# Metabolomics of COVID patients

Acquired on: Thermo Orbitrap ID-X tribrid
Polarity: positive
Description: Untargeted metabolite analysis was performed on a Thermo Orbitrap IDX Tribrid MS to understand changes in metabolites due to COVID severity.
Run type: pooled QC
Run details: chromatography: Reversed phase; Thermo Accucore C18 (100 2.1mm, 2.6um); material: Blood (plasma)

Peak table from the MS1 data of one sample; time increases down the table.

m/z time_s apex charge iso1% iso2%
166.5277 462 1.7e5 - - -
177.0914 462 1.5e5 - - -
106.9639 462 2.3e5 - - -
242.1306 463 3.7e5 1 19 29
70.9807 464 6.1e5 - - -
293.0883 464 6.2e5 - - -
131.0856 464 3.2e5 - - -
266.1652 464 2.0e5 - - -
342.0148 464 1.6e5 - - -
230.1444 465 1.7e5 - - -
101.0085 466 1.1e6 - - -
412.2094 466 2.3e5 - - -
301.1182 466 1.7e5 - - -
539.2674 466 1.6e5 - - -
243.0876 466 5.3e5 1 15 -
149.0121 466 4.0e5 - - -
456.0404 467 2.6e5 - - -
218.0853 467 2.0e5 - - -
246.9956 467 1.9e5 - - -
256.0010 467 2.9e5 - - -
332.2432 468 8.5e5 1 18 -
229.1411 468 1.4e6 - - -
372.1584 468 6.1e5 1 27 39
318.0520 470 1.2e6 1 15 -
317.0561 470 2.4e5 - - -
169.0859 470 1.7e5 - - -
380.0222 470 7.4e5 1 15 -
346.2222 470 5.6e5 1 24 -
151.0753 470 2.0e5 - - -
457.0329 471 2.8e5 - - -
323.0558 471 2.7e5 - - -
73.0650 471 2.5e5 - - -
207.1591 471 2.4e5 - - -
125.0962 471 2.0e5 - - -
477.0190 471 1.6e5 - - -
86.0603 472 2.0e5 - - -
120.9793 472 1.9e5 - - -
235.0867 472 7.2e5 - - -
235.1053 473 2.5e5 - - -
293.0886 474 5.2e5 - - -
360.1013 474 1.7e5 - - -
153.1274 474 1.6e5 - - -
452.7374 475 2.4e5 - - -
301.1183 475 1.8e5 - - -
211.1305 475 1.6e5 - - -
257.0333 475 2.1e5 - - -
173.5356 475 1.8e5 - - -
245.0115 475 1.7e5 - - -
291.0339 475 1.5e5 - - -
239.0226 476 1.8e6 1 10 -
225.0071 476 8.0e5 1 12 -
143.1067 476 7.7e5 1 8 -
283.0279 476 4.1e5 - - -
210.9899 476 4.1e5 - - -
179.0016 476 3.8e5 - - -
315.0541 476 3.5e5 - - -
223.0452 476 3.2e5 - - -
229.0006 476 2.4e5 - - -
301.1410 476 2.3e5 - - -
329.0333 476 1.6e5 - - -
212.9855 476 1.5e5 - - -
236.0897 476 8.3e5 - - -
211.0278 476 5.7e5 1 11 -
225.0434 476 4.8e5 - - -
243.0161 476 4.2e5 - - -
209.0659 476 3.4e5 - - -
301.0385 476 1.9e5 - - -
231.0609 476 1.9e5 - - -
217.0452 476 1.7e5 - - -
160.9910 477 6.2e5 1 11 -
199.0346 477 3.0e5 - - -
84.9611 478 2.2e5 - - -
183.0992 478 1.8e5 - - -
98.9844 478 3.8e5 - - -
235.0979 479 9.6e5 - - -
238.1073 479 3.0e5 - - -
141.0911 480 2.4e5 - - -
414.1481 481 2.2e5 - - -
114.0663 482 2.8e5 - - -
144.1019 482 1.9e5 - - -
548.9113 482 1.5e5 - - -
548.7109 483 2.0e5 - - -
130.0652 483 9.2e5 1 10 -
264.1959 483 8.5e5 1 24 -
260.0230 484 5.3e5 1 22 -
101.0086 484 1.2e6 - - -
127.0346 484 4.2e5 - - -
198.0526 484 3.4e5 - - -
163.0754 486 2.7e5 - - -
120.9794 486 2.2e5 - - -
185.1148 486 8.6e5 1 9 -
163.1329 486 1.8e5 - - -
235.0869 487 6.5e5 - - -
293.0904 487 3.7e5 - - -
235.0855 488 8.9e5 - - -
70.9807 488 6.9e5 - - -
361.2458 488 2.4e5 2 52 -
273.1674 488 6.0e5 1 13 -
338.1512 488 3.2e5 1 25 -
293.1114 488 1.9e5 - - -
158.1903 489 6.9e5 - - -
106.9639 489 2.9e5 - - -
131.0856 489 2.6e5 - - -
251.1853 489 2.0e5 - - -
74.0967 490 2.9e5 - - -
70.9807 491 6.7e5 - - -
101.0085 491 1.3e6 - - -
231.0877 491 2.9e5 1 15 -
144.1747 491 2.6e5 - - -
120.9793 492 2.4e5 - - -
349.0175 493 1.6e6 - - -
276.1265 493 6.9e5 1 15 -
330.2276 493 4.7e5 1 19 -
195.0628 493 3.9e5 - - -
601.2192 494 1.7e6 1 28 33
144.1019 494 1.9e5 - - -
235.0993 495 8.1e5 - - -
181.0858 495 4.5e5 - - -
293.1080 495 4.1e5 - - -
88.0395 495 3.2e5 - - -
212.0893 495 1.7e5 - - -
213.1122 496 5.4e5 - - -
195.0992 496 1.9e5 - - -
189.0373 496 1.7e5 - - -
164.0601 496 1.7e5 - - -
235.0851 496 8.0e5 - - -
221.0785 496 3.8e5 - - -
237.0433 496 2.3e5 - - -
153.0910 496 1.8e5 - - -
163.0605 497 1.6e6 - - -
135.0805 497 3.6e5 - - -
203.1101 497 1.6e5 - - -
220.1366 498 2.0e5 - - -
251.0078 499 3.8e5 - - -
296.1216 499 2.7e5 1 26 -
101.0085 501 1.4e6 - - -
347.0126 501 6.7e5 - - -
181.0711 501 2.5e5 - - -
199.0941 501 2.2e5 - - -
70.9806 502 6.5e5 - - -
129.0659 502 3.2e5 - - -
160.0605 503 9.5e5 - - -
120.1020 503 4.2e5 - - -
235.0995 504 8.5e5 - - -
70.9807 504 6.9e5 - - -
174.9914 504 3.1e5 - - -
293.0904 505 4.0e5 - - -
383.1012 505 2.9e5 - - -
330.1812 505 1.4e5 - - -
271.1078 505 8.3e5 1 16 -
149.0961 505 4.6e5 - - -
165.0758 505 3.2e5 - - -
162.9914 505 2.2e5 - - -
355.0601 505 1.5e5 1 30 -
321.1310 506 3.4e5 1 21 -
299.1489 506 3.1e5 1 24 -
286.2015 507 8.9e5 1 24 -
386.0616 507 3.1e5 - - -
263.0298 507 2.1e5 - - -
179.1064 507 1.6e5 - - -
102.0551 508 1.6e6 - - -
244.9792 508 1.5e5 - - -
332.2433 508 1.9e5 - - -
159.0765 509 6.6e5 - - -
116.9482 509 3.1e5 - - -
257.1034 509 1.8e5 - - -
235.0855 510 7.5e5 - - -
294.0956 510 2.8e5 - - -
102.0551 511 1.5e6 - - -
288.2172 511 2.3e5 - - -
330.2277 511 5.2e5 1 24 -
273.0396 511 1.9e5 - - -
301.1184 511 1.8e5 - - -
322.2015 512 8.2e5 1 19 -
246.1853 512 3.7e5 1 22 -
235.0855 513 7.2e5 - - -
393.0020 513 1.5e5 - - -
235.1067 513 1.5e5 - - -
161.0961 514 7.9e5 - - -
279.0840 514 4.4e5 - - -
180.1747 514 2.6e5 - - -
263.0591 514 1.7e5 - - -
201.0886 514 1.5e5 - - -
70.9807 515 7.0e5 - - -
193.1311 515 6.8e5 1 7 -
293.0901 515 3.2e5 - - -
341.0544 515 2.6e5 - - -
317.1936 515 1.8e5 - - -
239.0485 516 3.2e5 - - -
184.1332 517 1.8e5 - - -
100.0759 518 4.5e5 - - -
120.9794 518 3.2e5 - - -
167.0856 519 5.3e5 1 15 -
429.1800 519 3.4e5 1 18 -
256.1697 520 4.7e5 1 18 -
312.2172 521 3.7e5 1 22 -
293.1079 521 2.6e5 - - -
321.1310 521 2.5e5 1 25 -
293.0886 521 2.9e5 - - -
301.1184 521 2.3e5 - - -
